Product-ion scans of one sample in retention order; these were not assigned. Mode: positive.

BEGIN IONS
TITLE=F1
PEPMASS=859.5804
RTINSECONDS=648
262.1510 18
284.1264 29
441.2982 16
495.3174 42
496.3249 26
544.3405 45
545.3377 28
755.5334 100
756.5363 55
859.5770 75
END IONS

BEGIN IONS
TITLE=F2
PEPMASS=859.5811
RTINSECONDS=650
284.1225 38
441.3017 17
495.3183 43
496.3234 22
516.3435 19
544.3376 28
545.3480 31
755.5320 80
756.5352 57
859.5779 100
END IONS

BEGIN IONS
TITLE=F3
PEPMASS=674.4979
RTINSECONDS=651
181.0465 4
234.1819 12
360.2508 10
382.3136 4
605.5120 100
606.5129 38
607.5228 8
672.5023 5
672.5148 4
674.4960 14
END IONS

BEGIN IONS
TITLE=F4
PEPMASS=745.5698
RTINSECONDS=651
234.1817 6
250.1409 6
304.2610 6
392.2401 16
393.2409 9
444.3099 5
534.3773 9
605.5115 9
655.4986 5
745.5692 100
END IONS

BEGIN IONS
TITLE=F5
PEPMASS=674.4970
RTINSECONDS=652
181.0474 9
226.9487 8
275.1352 8
445.2844 9
446.2999 8
605.5112 100
606.5120 39
607.5121 27
672.4751 8
674.4970 63
END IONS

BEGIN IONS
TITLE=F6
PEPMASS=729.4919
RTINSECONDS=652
146.1226 4
226.9507 11
259.0329 4
494.2925 5
524.8424 5
631.3720 5
660.8171 5
727.5192 5
727.7618 7
729.4926 100
END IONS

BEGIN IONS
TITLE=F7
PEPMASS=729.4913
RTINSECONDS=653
184.8966 7
212.1950 11
226.9520 10
439.3465 8
478.2822 9
606.5367 7
631.3895 8
685.4317 13
686.4478 8
729.4896 100
END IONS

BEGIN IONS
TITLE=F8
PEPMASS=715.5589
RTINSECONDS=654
226.9511 17
378.9117 8
441.2964 7
442.8652 10
503.3424 7
504.3629 24
505.3661 8
506.3629 7
713.5420 32
715.5571 100
END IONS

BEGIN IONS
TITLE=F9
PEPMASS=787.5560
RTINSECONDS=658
226.9509 20
266.1182 15
439.3521 17
495.3122 20
520.3428 16
576.3630 38
577.3654 21
685.5516 21
731.5247 23
787.5554 100
END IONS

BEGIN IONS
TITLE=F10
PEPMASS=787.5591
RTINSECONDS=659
209.0762 16
228.1580 22
266.1176 13
284.1243 17
393.2328 14
495.3091 19
520.3363 15
576.3644 38
577.3682 16
787.5583 100
END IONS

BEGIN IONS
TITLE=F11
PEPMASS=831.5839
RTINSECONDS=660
226.9513 19
228.1557 11
284.1259 11
390.2719 19
391.2774 17
392.2401 42
495.3185 17
530.3109 12
621.3950 15
831.5847 100
END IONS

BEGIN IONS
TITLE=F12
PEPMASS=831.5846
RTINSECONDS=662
226.9513 14
349.2622 10
390.2736 17
392.2442 49
495.3202 12
530.3225 12
620.3890 21
621.3989 14
741.5092 11
831.5832 100
END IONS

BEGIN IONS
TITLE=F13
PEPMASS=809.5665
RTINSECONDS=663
226.9469 27
284.1265 25
466.3284 20
494.3198 69
495.3244 78
496.3292 19
705.5173 61
706.5189 35
707.5222 19
809.5639 100
END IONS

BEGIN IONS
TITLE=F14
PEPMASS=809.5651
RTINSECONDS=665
262.1440 13
284.1235 6
494.3242 15
495.3196 24
496.3211 7
705.5155 24
706.5216 10
707.5239 6
765.5320 6
809.5637 100
END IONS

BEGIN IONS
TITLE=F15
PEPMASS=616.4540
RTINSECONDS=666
140.1086 7
158.1167 15
180.1012 11
279.1932 24
360.2508 100
361.2533 23
378.2634 9
379.2662 4
419.3009 4
616.4555 99
END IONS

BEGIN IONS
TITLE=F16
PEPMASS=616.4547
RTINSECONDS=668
140.1069 4
158.1179 5
279.1925 17
280.1974 4
338.2676 3
360.2516 92
361.2541 20
362.2544 3
378.2606 5
616.4550 100
END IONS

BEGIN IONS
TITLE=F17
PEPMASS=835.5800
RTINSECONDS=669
226.9522 15
284.1252 14
495.3178 23
520.3382 14
731.5298 35
732.5298 12
831.5823 18
832.5840 28
833.5828 15
835.5790 100
END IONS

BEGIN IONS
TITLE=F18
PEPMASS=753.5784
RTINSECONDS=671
158.9588 14
226.9514 29
244.1258 13
262.1449 29
461.3356 13
542.3775 29
698.5610 14
702.8619 12
751.5190 20
753.5723 100
END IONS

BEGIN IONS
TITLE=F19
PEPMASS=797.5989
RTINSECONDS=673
137.1187 10
320.8569 13
357.3055 10
388.8447 13
392.2367 43
421.3050 10
498.8942 10
586.4083 24
660.8110 12
797.6024 100
END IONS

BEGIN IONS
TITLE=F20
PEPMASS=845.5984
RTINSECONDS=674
226.9487 14
284.1213 15
392.2397 35
393.2403 13
404.2939 21
495.3226 17
546.3499 12
808.0110 15
843.6154 15
845.6013 100
END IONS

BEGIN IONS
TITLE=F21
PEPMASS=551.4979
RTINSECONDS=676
201.0843 10
212.2044 11
320.8589 10
497.2775 18
498.2784 11
509.9862 11
548.3485 10
548.4682 12
549.4049 15
551.4967 100
END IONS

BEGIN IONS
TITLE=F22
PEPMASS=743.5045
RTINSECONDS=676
212.2073 5
226.9488 9
250.1317 8
336.1859 5
433.2472 5
494.5605 6
650.7353 6
741.4994 8
741.5709 8
743.5054 100
END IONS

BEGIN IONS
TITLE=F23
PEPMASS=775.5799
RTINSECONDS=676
226.9518 7
234.1822 9
250.1432 6
460.3403 21
461.3378 27
462.3363 8
522.5954 7
671.5302 31
672.5323 12
775.5778 100
END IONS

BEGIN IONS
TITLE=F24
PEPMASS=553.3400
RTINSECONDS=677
346.6670 4
441.2154 18
442.2172 3
497.2780 100
498.2805 34
499.2855 10
515.2784 3
551.5009 24
551.6254 3
553.3356 5
END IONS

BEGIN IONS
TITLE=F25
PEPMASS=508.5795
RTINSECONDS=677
226.9550 6
227.9512 5
256.2630 5
441.2922 10
464.5575 7
488.9966 7
505.5151 9
506.5237 7
506.5566 13
508.5799 100
END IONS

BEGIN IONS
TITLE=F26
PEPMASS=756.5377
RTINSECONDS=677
146.1171 20
226.9473 16
362.9335 14
419.2764 37
420.2835 16
541.3549 14
752.5580 16
753.5681 18
753.6136 18
756.5386 100
END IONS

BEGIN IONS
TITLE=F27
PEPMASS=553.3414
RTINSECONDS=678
441.2156 11
442.2204 9
497.2792 100
498.2823 35
499.2830 9
500.2763 3
516.2792 3
538.3153 2
551.4992 14
553.3375 4
END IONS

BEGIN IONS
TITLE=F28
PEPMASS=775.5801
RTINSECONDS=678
228.1595 38
250.1426 19
392.2386 30
439.3541 19
460.3403 69
461.3360 64
462.3380 24
671.5333 93
672.5319 42
775.5784 100
END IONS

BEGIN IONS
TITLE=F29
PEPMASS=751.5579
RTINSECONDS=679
266.1097 19
312.1615 16
392.2414 26
419.2775 24
439.3493 18
494.3296 18
540.3673 40
541.3695 18
749.5132 18
751.5591 100
END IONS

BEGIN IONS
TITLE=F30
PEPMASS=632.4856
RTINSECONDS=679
158.9633 5
226.9502 8
234.1818 29
235.1849 3
362.9226 8
421.2897 7
422.2894 2
430.9127 9
498.8984 4
632.4856 100
END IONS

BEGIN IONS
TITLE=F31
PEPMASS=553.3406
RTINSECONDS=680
268.3016 6
352.8948 8
385.1603 10
442.2215 8
497.2781 100
498.2818 37
510.5131 7
538.3225 6
551.5016 23
551.6254 7
END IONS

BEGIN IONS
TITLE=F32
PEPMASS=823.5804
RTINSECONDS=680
226.9506 22
262.1441 26
284.1262 35
473.3399 11
495.3186 13
496.3171 24
508.3392 32
719.5316 38
720.5320 28
823.5781 100
END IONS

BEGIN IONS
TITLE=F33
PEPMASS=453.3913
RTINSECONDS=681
244.2244 4
261.0338 4
352.8107 5
414.2631 4
450.2391 4
453.3914 100
END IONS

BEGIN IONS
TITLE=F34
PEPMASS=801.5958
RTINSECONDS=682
228.1585 10
250.1422 11
461.3325 24
486.3543 20
697.5461 22
698.5510 20
757.5692 10
797.5991 20
798.6047 18
801.5951 100
END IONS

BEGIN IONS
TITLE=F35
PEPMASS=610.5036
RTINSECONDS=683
128.1054 10
142.1212 26
156.1347 14
163.1517 9
212.1991 100
213.2023 27
268.9604 9
569.3625 8
608.6727 12
610.4970 9
END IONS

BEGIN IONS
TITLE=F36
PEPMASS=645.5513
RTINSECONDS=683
226.9466 29
234.1830 47
235.1882 30
364.2426 59
434.3586 67
435.3628 35
438.3081 20
477.3771 17
643.5143 28
645.5527 100
END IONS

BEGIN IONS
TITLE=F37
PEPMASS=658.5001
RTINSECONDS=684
212.2004 27
213.2021 7
234.1823 34
235.1840 8
447.3082 14
449.3227 6
592.7999 5
610.5052 7
611.5067 10
658.5009 100
END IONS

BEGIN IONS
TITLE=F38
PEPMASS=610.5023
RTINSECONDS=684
128.1099 11
142.1217 17
156.1382 11
156.1426 14
212.1993 100
213.2032 34
226.9539 10
282.3122 9
589.4706 7
608.4306 10
END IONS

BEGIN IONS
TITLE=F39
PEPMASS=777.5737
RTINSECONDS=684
228.1560 23
266.1121 13
392.2347 14
439.3498 35
520.3440 22
566.3768 42
567.3809 13
775.5751 23
775.8802 13
777.5728 100
END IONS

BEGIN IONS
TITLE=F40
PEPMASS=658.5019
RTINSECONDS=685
128.1055 1
212.1999 5
234.1814 7
235.1843 2
433.2876 1
447.3076 3
448.3089 1
610.4949 1
655.4778 1
658.5018 100
END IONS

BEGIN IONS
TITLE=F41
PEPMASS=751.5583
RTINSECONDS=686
158.9632 8
226.9513 8
362.2269 8
538.3463 33
539.3540 16
540.3639 74
541.3690 27
542.3734 8
749.5432 37
751.5590 100
END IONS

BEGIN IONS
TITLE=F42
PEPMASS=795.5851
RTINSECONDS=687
226.9522 5
284.1264 5
354.2758 4
356.2952 4
392.2412 23
393.2419 5
494.3219 4
495.3185 5
584.3947 7
795.5837 100
END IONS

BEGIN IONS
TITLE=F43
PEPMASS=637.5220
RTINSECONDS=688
157.1374 10
158.9646 28
212.2019 100
226.9488 46
362.9252 31
430.9170 36
498.9114 13
633.4836 20
634.3802 12
634.4889 21
END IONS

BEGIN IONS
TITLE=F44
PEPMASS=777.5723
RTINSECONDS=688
234.1773 18
262.1425 16
362.2328 17
363.2285 16
564.3677 15
565.3674 34
566.3804 57
567.3838 25
775.5568 62
777.5720 100
END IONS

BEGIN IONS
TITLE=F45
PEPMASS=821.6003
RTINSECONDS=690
234.1809 11
266.1135 10
284.1248 15
380.2903 13
381.2917 11
392.2441 60
495.3200 14
520.3353 15
610.4023 19
821.6003 100
END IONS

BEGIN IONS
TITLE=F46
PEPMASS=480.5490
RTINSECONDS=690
167.0670 4
228.2398 4
238.1413 5
269.8489 4
347.3789 5
439.1292 5
441.2970 7
477.3928 5
478.9786 5
480.5506 100
END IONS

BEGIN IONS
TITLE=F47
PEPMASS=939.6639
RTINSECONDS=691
226.9505 29
277.1079 10
392.2389 12
489.2852 19
523.5949 12
700.4706 27
728.4669 12
893.6628 14
937.6431 11
939.6589 100
END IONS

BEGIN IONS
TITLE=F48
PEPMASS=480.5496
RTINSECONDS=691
184.8857 4
226.2567 4
253.8760 4
257.2678 4
415.2803 4
436.4892 5
441.1237 4
441.3009 5
463.4945 4
480.5484 100
END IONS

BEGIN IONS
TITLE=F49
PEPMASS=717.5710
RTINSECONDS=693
226.9502 29
234.1781 30
392.2418 36
447.9005 24
460.3401 25
504.3599 47
506.3782 24
507.3739 25
715.5614 75
717.5720 100
END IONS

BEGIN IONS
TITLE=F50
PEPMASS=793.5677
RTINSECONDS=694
234.1822 21
284.1245 21
354.2760 25
495.3177 33
522.3535 46
523.3488 21
733.5481 76
734.5516 25
789.5934 19
793.5697 100
END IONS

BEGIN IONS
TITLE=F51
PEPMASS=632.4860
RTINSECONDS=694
158.9635 55
212.2018 22
226.9502 78
234.1799 47
362.9288 47
376.2467 23
421.2870 15
430.9140 53
498.8967 23
632.4835 100
END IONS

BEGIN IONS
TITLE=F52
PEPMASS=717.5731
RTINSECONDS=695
151.0406 5
226.9518 8
362.2281 7
504.3662 18
506.3784 36
507.3810 12
714.5270 5
715.5599 64
715.8148 5
717.5757 100
END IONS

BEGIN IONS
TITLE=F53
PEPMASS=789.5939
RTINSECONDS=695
226.9522 65
284.1245 57
461.3330 53
474.3505 57
495.3181 100
522.3561 67
685.5443 62
733.5448 91
734.5516 50
789.5897 85
END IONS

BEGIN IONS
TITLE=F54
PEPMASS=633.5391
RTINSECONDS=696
158.9635 41
212.1959 17
226.9521 67
234.1826 33
294.9337 21
362.9255 87
376.2395 14
430.9139 34
631.4384 20
633.5404 100
END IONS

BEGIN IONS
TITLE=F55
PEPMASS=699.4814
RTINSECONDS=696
158.9646 32
226.9512 42
362.9265 30
430.9128 45
431.9066 14
432.9247 12
498.8953 25
566.8874 33
596.4695 14
699.4799 100
END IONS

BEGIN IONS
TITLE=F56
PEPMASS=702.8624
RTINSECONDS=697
158.9662 14
226.9526 93
362.9247 32
430.9132 100
431.9114 16
498.9007 25
566.8909 12
603.3885 12
699.4791 29
700.4877 23
END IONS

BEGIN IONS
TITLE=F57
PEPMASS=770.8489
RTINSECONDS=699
158.9632 36
226.9513 100
234.1767 16
362.9265 34
430.9146 74
498.8991 74
566.8904 67
634.8707 38
702.8610 19
767.5460 13
END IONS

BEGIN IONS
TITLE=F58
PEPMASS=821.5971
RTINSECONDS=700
226.9513 29
284.1259 15
392.2384 19
495.3151 13
548.3640 13
610.4020 16
759.5625 20
818.6142 11
819.5847 47
821.5983 100
END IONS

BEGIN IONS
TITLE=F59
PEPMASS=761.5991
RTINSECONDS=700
181.0452 12
234.1835 23
320.2928 17
392.2398 25
393.2481 9
460.3390 12
461.3389 16
495.5616 12
550.4116 9
761.5985 100
END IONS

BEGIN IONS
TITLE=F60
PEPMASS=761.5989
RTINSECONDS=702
226.9508 9
234.1832 8
320.2941 8
392.2374 14
460.3402 7
461.3426 5
522.6819 5
550.4122 5
759.5834 5
761.5976 100
END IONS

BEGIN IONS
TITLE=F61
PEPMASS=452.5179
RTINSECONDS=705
187.0409 7
201.1158 7
228.2712 11
318.8661 7
338.3541 11
352.8089 7
422.1062 7
423.5100 7
437.0012 8
452.5175 100
END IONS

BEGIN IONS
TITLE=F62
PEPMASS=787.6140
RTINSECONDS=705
234.1829 15
346.3105 19
392.2406 26
393.2381 13
447.3182 13
486.3606 17
494.5678 13
576.4225 12
686.5515 14
787.6146 100
END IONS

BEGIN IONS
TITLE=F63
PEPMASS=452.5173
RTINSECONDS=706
174.0169 5
190.9838 5
216.9187 5
262.0175 5
321.3372 5
392.3809 5
393.3948 6
449.3463 5
450.3675 5
452.5187 100
END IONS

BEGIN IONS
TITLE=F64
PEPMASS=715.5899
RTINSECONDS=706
226.9485 7
234.1830 28
235.1846 8
362.2205 8
378.2608 100
379.2634 45
380.2620 7
503.3588 7
504.3699 6
715.5911 15
END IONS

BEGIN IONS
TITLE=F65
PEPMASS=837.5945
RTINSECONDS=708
226.9506 6
284.1262 11
495.3184 23
496.3230 9
522.3546 17
523.3567 8
702.8571 5
733.5503 25
734.5493 21
837.5931 100
END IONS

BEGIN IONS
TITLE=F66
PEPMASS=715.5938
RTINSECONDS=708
167.0671 6
226.9513 7
234.1821 23
235.1868 7
378.2608 100
379.2628 27
380.2686 9
506.3782 8
712.4844 4
715.5915 13
END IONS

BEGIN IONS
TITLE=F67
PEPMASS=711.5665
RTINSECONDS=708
174.0825 6
226.9593 7
234.1800 9
235.1868 7
361.2778 5
378.2618 100
379.2681 15
473.3358 6
501.4158 6
502.3970 5
END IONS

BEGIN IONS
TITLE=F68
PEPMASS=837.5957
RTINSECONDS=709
226.9513 5
262.1439 6
284.1247 6
495.3191 24
496.3222 7
522.3567 19
566.8877 5
733.5463 23
734.5502 13
837.5957 100
END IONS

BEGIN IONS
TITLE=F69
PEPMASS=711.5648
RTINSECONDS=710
158.9664 5
226.9508 7
234.1810 37
235.1896 5
244.1291 6
262.1445 7
378.2598 100
379.2603 20
404.9301 5
473.3398 5
END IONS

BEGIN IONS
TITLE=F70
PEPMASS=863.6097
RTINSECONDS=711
262.1436 8
284.1266 8
473.3389 8
495.3191 37
496.3195 9
548.3717 15
549.3718 9
759.5645 35
760.5648 17
863.6100 100
END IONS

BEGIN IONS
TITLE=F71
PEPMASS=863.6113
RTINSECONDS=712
262.1423 5
284.1246 8
495.3180 35
496.3186 10
548.3694 20
549.3775 8
759.5649 34
760.5651 29
761.5746 6
863.6121 100
END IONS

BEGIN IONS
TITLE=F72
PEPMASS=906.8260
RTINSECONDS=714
158.9615 13
226.9513 100
294.9420 14
362.9246 34
430.9169 35
498.9186 16
634.8763 17
635.8753 14
770.8405 17
836.5518 15
END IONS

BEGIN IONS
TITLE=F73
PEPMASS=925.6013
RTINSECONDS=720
226.9497 9
294.9308 5
677.9783 9
789.9909 5
886.1866 5
922.0109 100
923.0144 34
923.6189 7
924.0209 9
925.5923 6
END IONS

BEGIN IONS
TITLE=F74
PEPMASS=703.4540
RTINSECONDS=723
158.9619 19
226.9505 51
227.9510 10
362.9205 17
430.9138 42
494.5723 10
498.9096 14
700.5704 11
701.5768 15
703.4540 100
END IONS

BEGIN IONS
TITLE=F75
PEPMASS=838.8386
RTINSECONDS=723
158.9630 26
226.9501 100
362.9283 15
430.9084 33
495.3106 28
496.3235 22
566.8887 31
702.8605 21
733.5482 24
770.8340 15
END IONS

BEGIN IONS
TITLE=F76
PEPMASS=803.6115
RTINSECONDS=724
226.9514 13
234.1817 11
461.3337 38
462.3404 12
488.3688 30
489.3727 14
699.5639 37
700.5672 26
701.5721 8
803.6089 100
END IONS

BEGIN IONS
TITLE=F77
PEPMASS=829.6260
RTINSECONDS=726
226.9502 39
250.1425 20
294.9323 24
461.3351 34
462.3372 19
514.3885 40
557.4684 29
725.5792 52
726.5825 37
829.6256 100
END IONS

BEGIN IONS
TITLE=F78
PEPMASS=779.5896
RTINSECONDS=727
212.2003 7
228.1565 9
392.2429 9
443.3371 17
494.5739 8
522.3556 14
523.3539 9
568.3969 40
569.3966 16
779.5886 100
END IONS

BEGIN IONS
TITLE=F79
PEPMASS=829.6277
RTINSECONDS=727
226.9514 30
228.1584 22
461.3354 89
462.3372 39
514.3888 51
515.3862 25
725.5796 90
726.5820 54
727.5941 28
829.6313 100
END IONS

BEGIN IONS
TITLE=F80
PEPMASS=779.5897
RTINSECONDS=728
212.2075 13
284.1267 18
439.3455 13
443.3341 59
444.3387 16
522.3589 14
568.3947 48
569.3932 18
570.4000 15
779.5899 100
END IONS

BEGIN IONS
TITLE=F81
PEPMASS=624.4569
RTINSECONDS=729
226.9518 10
243.0903 10
311.2892 14
348.1103 10
352.8872 14
556.4706 100
557.4724 55
558.4773 16
608.9094 11
622.6907 10
END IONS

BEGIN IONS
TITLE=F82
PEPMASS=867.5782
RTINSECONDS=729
226.9511 55
362.9219 23
430.9177 27
533.2481 39
566.8894 23
592.2694 31
593.2737 100
594.2797 23
707.5148 21
867.5677 73
END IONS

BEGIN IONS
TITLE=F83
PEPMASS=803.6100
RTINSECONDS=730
146.1161 47
226.9518 27
250.1402 26
461.3341 41
488.3707 27
489.3715 37
594.4152 41
699.5617 67
700.5627 31
803.6190 100
END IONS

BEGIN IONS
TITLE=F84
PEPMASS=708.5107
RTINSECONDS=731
439.2044 35
495.2656 100
496.2687 53
551.3271 50
552.3309 20
607.3911 30
663.4579 89
664.4530 26
665.4654 17
708.5146 59
END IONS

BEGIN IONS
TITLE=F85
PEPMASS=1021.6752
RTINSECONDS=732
226.9490 38
360.2517 23
362.2389 26
362.9269 50
679.4624 36
820.5510 23
821.5398 37
985.6671 34
1019.6605 75
1021.6797 100
END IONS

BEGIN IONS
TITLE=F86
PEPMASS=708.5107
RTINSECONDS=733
439.2023 17
495.2637 58
496.2667 15
551.3275 34
552.3301 10
607.3841 25
663.4529 100
664.4539 51
665.4519 8
708.5106 100
END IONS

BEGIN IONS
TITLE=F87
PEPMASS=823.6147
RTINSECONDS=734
234.1822 13
284.1295 21
382.3051 17
392.2410 45
495.3180 12
522.3519 12
612.4147 12
685.4342 28
686.4413 17
823.6161 100
END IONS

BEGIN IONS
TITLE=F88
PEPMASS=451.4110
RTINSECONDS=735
259.0298 7
278.2141 6
448.2731 10
451.4117 100
END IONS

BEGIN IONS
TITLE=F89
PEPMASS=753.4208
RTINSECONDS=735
94.0647 7
158.9631 7
214.1487 6
226.9504 11
524.4029 6
685.4329 100
686.4351 69
687.4415 14
717.9596 6
753.4247 11
END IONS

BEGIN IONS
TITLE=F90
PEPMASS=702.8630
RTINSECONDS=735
158.9626 36
226.9523 87
360.2572 13
362.9260 31
430.9148 100
498.9005 22
599.4794 20
663.4427 22
699.5716 34
700.5792 68
END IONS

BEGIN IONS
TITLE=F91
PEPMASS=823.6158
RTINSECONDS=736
382.3066 26
392.2422 27
393.2428 15
522.3531 20
612.4207 18
613.4205 10
685.4352 12
686.4360 13
733.5486 12
823.6150 100
END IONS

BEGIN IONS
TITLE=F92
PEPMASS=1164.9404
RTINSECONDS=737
226.9535 15
362.9187 10
495.5708 8
497.3176 7
685.4323 100
686.4387 72
687.4446 26
703.4296 9
1063.6869 7
1164.9303 23
END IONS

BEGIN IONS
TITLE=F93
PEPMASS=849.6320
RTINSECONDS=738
226.9543 17
234.1796 9
392.2406 47
393.2448 10
408.3235 11
409.3258 12
548.3602 11
638.4315 14
639.4366 9
849.6296 100
END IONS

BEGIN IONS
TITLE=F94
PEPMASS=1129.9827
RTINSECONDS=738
226.9496 18
362.9239 14
366.9365 9
466.5333 100
467.5385 68
468.5393 16
498.8970 9
745.9913 9
828.8781 9
1129.9884 10
END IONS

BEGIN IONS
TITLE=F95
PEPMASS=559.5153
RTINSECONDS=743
135.0498 6
158.9650 11
216.9193 6
226.9534 19
352.8946 8
420.8868 7
556.4694 48
556.5413 6
557.4781 16
559.5149 100
END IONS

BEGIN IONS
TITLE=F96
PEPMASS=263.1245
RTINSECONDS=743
105.9533 11
109.9066 8
180.9888 10
219.8569 10
229.8451 7
243.0499 7
248.1308 8
252.8716 10
261.1306 20
263.1266 100
END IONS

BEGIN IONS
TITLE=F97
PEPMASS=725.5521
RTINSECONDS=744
184.8895 3
253.8759 2
439.2127 2
685.4337 100
686.4377 25
687.4385 11
688.4514 2
703.4500 3
723.5916 4
725.5564 8
END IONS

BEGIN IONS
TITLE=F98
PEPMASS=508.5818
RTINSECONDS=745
255.2540 10
268.3116 10
282.3263 11
458.9719 11
466.4843 14
467.5007 14
470.5049 20
489.8068 11
506.5356 14
508.5785 100
END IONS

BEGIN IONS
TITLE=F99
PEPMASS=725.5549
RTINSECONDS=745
90.9761 5
128.1009 6
226.9507 9
685.4337 100
686.4361 68
687.4430 18
687.5331 6
688.4568 12
723.4572 6
725.5513 42
END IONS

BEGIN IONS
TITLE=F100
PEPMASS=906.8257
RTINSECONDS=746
226.9509 100
227.0597 9
362.9270 26
430.9128 22
498.8956 11
634.8729 25
702.8623 16
770.8487 9
904.5862 10
904.6446 19
END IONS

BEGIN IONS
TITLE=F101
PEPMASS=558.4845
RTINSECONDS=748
158.9689 6
216.9199 7
218.9194 4
226.9513 12
328.8514 4
352.8991 9
404.1933 5
544.4766 4
556.4710 33
558.4822 100
END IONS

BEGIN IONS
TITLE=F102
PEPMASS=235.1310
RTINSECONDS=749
122.0646 11
133.0887 10
135.0532 8
153.0599 9
193.1351 11
210.8994 9
220.8999 9
222.1144 7
233.1491 11
235.1314 100
END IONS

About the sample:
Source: Cyanobacteria
Instrument: maXis
Preparation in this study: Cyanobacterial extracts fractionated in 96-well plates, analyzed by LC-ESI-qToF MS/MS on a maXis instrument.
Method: LC-ESI-qToF MS/MS, maXis
Dataset: Cyanobacteria
